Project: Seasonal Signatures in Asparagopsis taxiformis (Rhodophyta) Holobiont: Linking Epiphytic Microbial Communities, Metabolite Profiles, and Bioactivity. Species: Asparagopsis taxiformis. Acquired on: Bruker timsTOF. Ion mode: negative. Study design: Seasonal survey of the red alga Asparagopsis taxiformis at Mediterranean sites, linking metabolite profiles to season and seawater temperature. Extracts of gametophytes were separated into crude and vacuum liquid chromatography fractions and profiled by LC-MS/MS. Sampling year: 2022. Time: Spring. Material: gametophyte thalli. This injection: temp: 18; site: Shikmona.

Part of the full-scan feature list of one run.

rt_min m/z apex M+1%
8.00 353.778 4.1e3 -
8.00 429.247 2.0e3 -
8.00 383.175 1.7e3 -
8.02 684.501 3.0e3 -
8.02 576.598 2.7e3 -
8.02 686.499 2.6e3 -
8.02 574.600 2.5e3 -
8.02 412.979 2.3e3 -
8.02 560.603 1.8e3 -
8.05 876.801 5.8e3 -
8.05 922.749 1.8e3 -
8.07 878.799 3.0e3 -
8.07 920.750 2.0e3 -
8.07 226.834 1.4e3 -
8.07 469.228 1.3e3 -
8.07 419.151 1.3e3 -
8.09 822.868 4.6e3 -
8.09 800.965 2.4e3 -
8.09 353.233 1.6e3 -
8.12 551.343 6.5e3 -
8.12 820.870 4.1e3 -
8.12 868.855 3.9e3 -
8.12 265.217 2.9e3 -
8.12 443.302 1.7e3 -
8.12 134.973 1.7e3 -
8.14 343.170 2.5e3 -
8.14 354.901 2.4e3 -
8.14 411.311 1.6e3 -
8.14 230.831 1.3e3 -
8.16 136.877 1.8e3 -
8.16 341.234 1.8e3 -
8.16 327.291 1.7e3 -
8.18 563.295 6.3e3 36
8.18 431.688 2.8e3 -
8.18 138.875 2.5e3 -
8.18 469.238 1.6e3 -
8.18 487.189 1.6e3 -
8.20 249.186 3.0e3 -
8.20 127.040 2.8e3 -
8.22 720.811 3.4e3 -
